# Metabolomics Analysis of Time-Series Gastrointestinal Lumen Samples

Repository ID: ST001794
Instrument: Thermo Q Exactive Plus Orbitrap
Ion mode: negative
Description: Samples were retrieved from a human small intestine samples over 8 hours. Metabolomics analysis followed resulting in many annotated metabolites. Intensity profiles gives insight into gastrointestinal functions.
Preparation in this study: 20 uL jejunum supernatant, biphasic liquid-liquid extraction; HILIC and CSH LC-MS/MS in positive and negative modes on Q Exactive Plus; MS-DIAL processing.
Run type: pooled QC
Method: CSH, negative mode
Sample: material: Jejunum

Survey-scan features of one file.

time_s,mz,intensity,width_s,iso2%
336,287.9933,1.3e5,5,-
336,619.4600,1.2e5,3,-
336,894.6213,1.2e5,4,-
336,218.9623,1.1e5,4,-
336,140.9999,8.4e5,95,-
336,445.2201,4.1e5,19,-
336,900.5929,3.9e5,5,-
336,155.9454,2.4e5,16,-
336,262.0201,2.3e5,10,-
336,298.1289,2.3e5,5,-
336,344.1343,2.2e5,3,-
336,137.0259,2.2e5,13,-
336,294.1785,1.2e5,7,-
337,212.0550,4.2e5,21,-
337,212.0483,1.8e5,14,-
337,176.9479,3.5e5,27,-
338,868.6046,2.9e5,4,-
338,447.2168,1.7e5,7,-
338,602.5038,1.1e5,5,-
338,212.1332,1.1e6,2,-
338,137.0259,1.7e5,3,-
338,597.4715,1.5e5,4,-
338,268.9004,1.1e5,3,-
339,233.9231,1.9e5,14,-
339,208.9335,7.3e5,34,-
339,561.4873,3.5e5,4,-
339,924.6426,2.7e5,4,-
340,599.4990,7.4e5,4,-
340,212.0893,5.8e5,11,-
340,582.5087,3.4e5,4,-
340,536.5028,2.6e5,4,-
340,876.6225,2.4e5,5,-
340,284.2668,1.9e5,4,-
340,777.5634,1.5e5,3,-
340,288.9077,2.5e5,24,-
341,484.3292,1.1e5,3,-
342,387.0251,1.2e5,3,-
343,297.9966,1.5e5,15,-
343,211.2240,1.1e5,3,-
343,220.0189,1.5e5,5,-
343,226.0897,1.4e5,2,-
344,844.6055,8.5e5,4,14
344,212.9264,2.7e5,6,-
345,445.3528,1.4e5,4,-
345,599.4437,1.2e5,3,-
345,146.9643,1.2e5,3,-
345,209.9334,1.1e5,4,-
346,135.0343,2.2e5,3,-
346,623.4877,1.4e5,3,-
346,213.0218,1.5e5,12,-
346,156.9795,1.1e5,4,-
346,622.5396,1.9e5,3,-
346,600.4939,1.8e5,3,-
346,148.1116,1.3e5,7,-
347,598.4958,6.0e5,4,-
347,212.0996,1.4e5,7,-
348,116.9709,1.6e5,8,-
348,804.5757,1.1e5,3,-
349,212.1275,1.1e6,6,-
349,358.9450,1.4e5,2,-
349,626.3357,1.8e5,3,-
349,137.0260,1.5e5,3,-
349,146.0232,1.0e5,2,-
349,126.9997,8.9e5,12,-
350,135.0343,2.0e5,5,-
350,649.5035,1.9e5,5,-
351,625.4591,1.5e5,3,-
352,212.0473,2.0e5,6,-
352,211.2256,1.6e5,4,-
352,414.8860,1.4e5,4,-
352,264.0157,1.1e5,5,-
352,561.4871,4.1e5,6,-
352,135.0342,1.9e5,4,-
352,336.9089,1.3e5,4,-
352,440.9478,1.1e5,2,-
352,383.1739,1.1e5,3,-
353,418.9116,1.3e5,5,-
353,175.9517,1.1e5,3,-
353,286.9109,4.4e5,23,-
353,118.0282,1.8e5,6,-
354,220.0191,1.4e5,2,-
354,370.8675,1.2e5,4,-
354,201.0241,1.1e5,4,-
354,215.0810,1.1e5,6,-
354,574.4957,5.1e5,4,28
354,477.3910,1.6e5,3,-
354,572.4990,1.2e5,3,-
354,491.3761,1.2e5,4,-
355,571.4959,2.9e5,3,-
355,598.5404,1.5e5,3,-
355,870.6207,1.1e5,4,-
356,595.5406,1.5e5,4,-
356,137.0260,1.4e5,11,-
356,826.6320,1.2e5,4,-
356,212.0993,1.8e5,8,-
357,234.9197,2.9e5,51,-
357,890.6381,2.8e5,4,-
357,651.4744,5.9e5,4,-
357,279.2318,2.4e5,7,-
357,649.5032,1.6e5,3,-
357,292.9449,1.2e5,3,-
359,653.4730,2.2e5,3,-
359,370.2426,1.5e5,5,-
359,116.0238,1.1e5,3,-
359,119.0235,1.1e5,2,-
359,439.2821,1.6e5,9,-
360,661.5029,3.7e5,6,-
360,770.6131,2.6e5,4,-
360,605.4770,2.0e5,2,-
360,533.4048,1.3e5,6,-
360,359.1518,1.3e5,2,-
360,212.0141,1.0e6,4,-
360,464.3289,5.0e5,6,-
360,449.3108,4.4e5,6,-
360,710.5017,4.3e5,5,-
360,830.6349,3.0e5,4,-
360,212.9271,2.7e5,2,-
360,211.2256,2.4e5,3,-
360,445.3524,1.4e5,4,-
360,426.9317,1.2e5,7,-
361,507.3729,3.1e5,6,-
361,344.1344,2.2e5,6,-
361,394.2616,2.1e5,6,-
361,910.0075,1.7e5,4,-
361,227.2005,1.6e5,3,-
361,212.0206,9.2e5,3,-
361,491.3579,8.7e5,6,-
361,593.5246,4.0e5,4,-
361,298.1291,2.8e5,6,-
361,577.4130,2.0e5,5,-
361,152.8859,1.1e5,4,-
362,378.2748,4.6e5,6,-
362,615.5203,3.5e5,5,-
362,152.6348,3.3e5,4,-
362,624.5191,3.0e5,5,-
362,465.4661,2.8e5,4,-
362,634.5506,2.4e5,4,-
362,316.1030,2.1e5,7,-
362,146.6238,2.0e5,5,-
362,626.5342,1.7e5,4,-
362,450.3128,1.7e5,4,-
362,152.6386,1.7e5,4,-
362,256.0820,1.5e5,5,-
362,146.6272,1.0e5,5,-
362,143.1062,2.9e5,32,-
362,171.1376,1.9e5,2,-
362,635.5343,1.7e5,5,-
362,157.0854,1.6e5,5,-
362,383.1735,1.5e5,3,-
363,284.2667,2.3e5,3,-
363,230.0479,1.5e5,6,-
363,213.0202,1.5e5,17,-
363,418.9116,1.4e5,2,-
363,336.9630,1.4e5,4,-
364,387.0249,1.8e5,4,-
364,508.3474,1.6e5,3,-
364,115.9191,1.4e5,4,-
364,619.4602,1.3e5,7,-
364,139.0054,4.1e5,12,-
365,242.9843,1.1e5,3,-
365,126.9996,9.6e5,15,-
365,212.0495,2.3e5,8,-
366,135.0343,2.4e5,13,-
366,806.5903,2.0e5,3,-
367,212.0999,1.7e5,4,-
367,920.6482,1.2e5,3,-
367,501.4298,2.9e5,4,-
367,838.4789,1.0e5,4,-
368,288.9076,2.4e5,7,-
368,213.0887,1.5e5,3,-
368,374.8934,1.2e5,9,-
369,212.1024,1.5e5,3,-
369,126.9996,1.0e6,5,-
369,212.0959,2.5e5,23,-
371,508.3477,1.6e5,3,-
371,148.1115,1.6e5,2,-
371,563.5029,1.6e5,2,-
371,213.1344,1.5e5,16,-
371,212.0994,1.9e5,2,-
371,212.0505,1.9e5,10,-
372,213.1357,1.3e5,1,-
372,201.0242,1.1e5,4,-
372,404.8959,1.2e5,7,-
373,135.0344,2.1e5,4,-
373,850.6162,2.0e5,4,-
373,276.9420,1.1e5,2,-
373,116.9709,1.9e5,10,-
374,139.0053,2.9e5,1,-
374,310.9011,2.0e5,16,-
374,501.4299,2.0e5,3,-
374,846.6213,2.5e5,5,-
374,211.2258,1.9e5,4,-
374,575.4438,1.5e5,3,-
374,814.6401,1.5e5,5,-
374,146.9644,1.3e5,2,-
374,874.6611,1.1e5,3,-
374,599.4882,2.2e5,4,-
375,396.9294,1.9e5,4,-
375,212.0515,2.3e5,10,-
376,233.9230,2.0e5,14,-
376,212.0994,1.9e5,6,-
377,139.0054,5.3e5,9,-
377,137.0259,1.6e5,6,-
377,208.9335,6.1e5,26,-
377,286.9109,3.9e5,25,-
377,311.1676,3.4e5,14,-
377,409.4037,2.9e5,4,-
377,135.0341,2.9e5,4,-
377,220.0189,2.0e5,4,-
377,236.9703,1.6e5,8,-
377,226.0897,1.5e5,6,-
378,234.9197,2.5e5,25,-
378,232.9781,2.2e5,15,-
378,156.9795,1.1e5,4,-
378,611.4873,1.1e5,2,-
378,625.5029,7.3e5,4,-
378,601.4585,5.6e5,4,29
378,210.9304,3.8e5,26,-
378,449.3109,3.0e5,6,-
378,316.1029,1.6e5,4,-
378,297.1518,1.2e5,2,-
378,434.3369,1.2e5,7,-
378,215.0812,1.2e5,9,-
378,135.0341,2.5e5,2,-
378,439.2822,2.5e5,7,-
378,262.0200,2.3e5,19,-
378,882.5437,2.1e5,4,-
378,213.0144,1.2e5,3,-
378,138.0181,1.1e5,7,-
379,800.5407,8.4e5,4,8
379,331.2661,5.8e5,7,-
379,482.3314,2.3e5,7,-
379,492.3604,2.3e5,7,-
379,155.9454,2.2e5,14,-
379,156.9419,2.1e5,20,-
379,227.2006,1.8e5,10,-
379,213.1329,1.5e5,4,-
379,284.9895,1.4e5,4,-
379,776.4958,1.2e5,4,-
379,445.2199,4.3e5,11,42
379,297.9966,1.8e5,6,-
379,445.3524,1.7e5,4,-
379,786.5252,1.3e5,4,-
380,212.0201,1.0e6,3,-
380,116.9269,1.4e5,10,-
380,269.0874,1.3e5,2,-
380,269.2478,1.1e5,4,-
380,211.2260,2.6e5,4,-
380,394.2617,2.1e5,10,-
380,265.1469,1.1e5,3,-
381,701.5348,3.4e5,4,-
381,325.1832,3.2e5,12,-
381,677.4903,2.8e5,3,-
381,370.2427,2.0e5,8,-
381,508.3478,1.8e5,8,-
381,409.2436,1.7e5,2,-
381,441.2792,1.1e5,4,-
381,450.3139,1.1e5,2,-
382,212.1332,9.9e5,2,-
382,600.5114,4.5e5,5,-
382,545.5376,3.2e5,5,-
382,642.5305,2.1e5,4,26
382,627.5312,1.1e5,4,-
382,212.0549,3.5e5,11,-
382,176.9479,2.8e5,46,-
382,628.5468,2.1e5,4,-
382,624.5555,1.9e5,5,-
383,602.5092,1.7e5,3,-
384,240.9445,1.2e5,5,-
385,627.4744,1.1e6,8,-
385,637.5034,3.4e5,6,-
385,507.3724,1.8e5,3,-
385,630.4749,1.6e5,3,-
385,933.5311,1.4e5,3,-
385,253.2165,1.4e5,5,-
385,934.6642,1.2e5,3,-
385,138.0181,1.1e5,4,-
385,121.0279,1.0e5,2,-
385,499.4147,1.1e5,3,-
385,292.9451,1.2e5,5,-
386,212.1334,1.1e6,5,-
387,629.4718,3.2e5,8,-
387,137.0259,1.5e5,5,-
387,118.9679,1.1e5,3,-
387,212.1274,1.0e6,3,-
387,135.0343,2.1e5,9,-
388,212.0482,1.6e5,3,-
389,418.9117,1.6e5,6,-
389,213.0195,1.5e5,7,-
389,287.9932,1.3e5,5,-
389,269.0876,1.0e5,4,-
390,212.9264,2.8e5,2,-
390,211.2253,2.7e5,2,-
390,298.1290,2.4e5,6,-
390,196.0237,1.4e5,3,-
390,680.5085,7.2e5,3,-
390,464.3287,5.2e5,6,-
390,508.3479,2.5e5,5,-
390,393.2940,2.4e5,5,-
390,433.3339,5.2e5,6,-
390,419.3185,3.3e5,6,-
390,439.2821,2.5e5,8,-
390,344.1342,2.2e5,6,-
390,169.3836,2.2e5,3,-
390,316.1030,2.0e5,5,-
390,230.0479,1.9e5,8,-
390,370.2425,1.7e5,7,-
391,491.3578,8.9e5,5,-
391,279.2318,8.0e5,4,-
391,481.3290,6.7e5,7,47
391,449.3109,5.0e5,4,-
391,368.2459,4.7e5,7,-
391,660.5191,2.7e5,4,-
391,721.5414,2.6e5,4,-
391,445.3524,2.2e5,2,-
391,619.4597,2.1e5,4,-
391,403.3052,1.6e5,2,-
391,336.9088,1.6e5,2,-
391,819.6372,1.5e5,2,-
391,383.1736,1.4e5,5,-
391,707.5267,1.4e5,3,-
391,169.3878,1.0e5,4,-
391,139.0054,5.7e5,11,-
391,282.2509,2.9e5,9,-
391,577.4128,2.0e5,6,-
391,465.3239,1.9e5,3,-
391,705.5508,1.5e5,3,-
391,294.1785,1.4e5,6,-
391,470.2663,1.4e5,4,-
391,753.5451,1.3e5,3,-
391,297.1517,1.2e5,4,-
391,795.5929,1.1e5,6,-
392,310.9011,1.9e5,19,-
392,126.9996,1.0e6,22,-
392,135.0343,2.6e5,7,-
392,359.1521,1.2e5,6,-
393,212.0134,7.2e5,4,-
393,644.5373,2.3e5,4,-
393,396.9293,2.2e5,6,-
393,334.1055,1.7e5,5,-
393,116.0238,1.2e5,3,-
393,440.2843,1.1e5,6,-
393,455.0124,1.2e5,8,-
394,140.9846,1.2e5,8,-
395,414.8860,1.5e5,4,-
395,463.0110,1.2e5,1,-
395,446.2223,1.2e5,2,-
395,486.8988,1.1e5,4,-
396,599.5274,6.5e5,4,28
396,623.5713,3.3e5,3,-
396,602.5280,2.0e5,3,-
396,816.6555,1.7e5,3,-
396,292.9452,1.1e5,2,-
397,626.5462,1.8e5,3,-
397,482.3319,1.5e5,4,-
397,565.4378,1.5e5,3,-
397,852.6318,1.3e5,4,-
397,292.8905,2.5e5,19,-
398,114.9347,1.2e5,4,-
399,212.0142,9.9e5,6,-
399,358.9939,1.8e5,5,-
399,220.0190,1.5e5,2,-
399,496.8890,1.1e5,4,-
400,924.0234,1.4e5,3,-
400,215.0811,1.1e5,4,-
400,135.0342,2.2e5,7,-
400,146.0232,1.3e5,3,-
401,212.1066,1.2e5,5,-
401,211.2272,1.3e5,1,-
401,213.1337,1.5e5,9,-
401,924.5259,1.5e5,4,-
402,423.4196,7.4e5,5,-
402,641.4902,1.6e5,4,27
402,212.0471,1.3e5,5,-
402,665.5348,3.0e5,5,-
402,116.9709,1.9e5,21,-
402,242.9845,1.1e5,13,-
403,286.9109,3.0e5,20,-
403,213.0220,1.3e5,2,-
404,146.9643,1.2e5,6,-
404,288.9077,1.8e5,16,-
404,211.2251,1.1e5,4,-
405,213.1359,1.4e5,8,-
406,801.5953,1.8e5,4,-
406,213.0202,1.6e5,13,-
406,765.6182,1.5e5,4,-
406,409.2436,1.2e5,5,-
406,305.0587,1.2e5,3,-
407,332.2699,1.1e5,3,-
407,802.5984,1.2e5,4,-
408,135.0343,2.3e5,9,-
409,118.0282,2.2e5,4,-
409,387.0251,1.9e5,16,-
409,137.0260,1.5e5,9,-
409,212.1335,1.1e6,5,-
410,529.6934,2.0e5,3,-
410,434.3370,1.5e5,4,-
411,211.2265,1.8e5,10,-
411,819.6365,1.6e5,2,-
411,132.3651,6.1e5,4,-
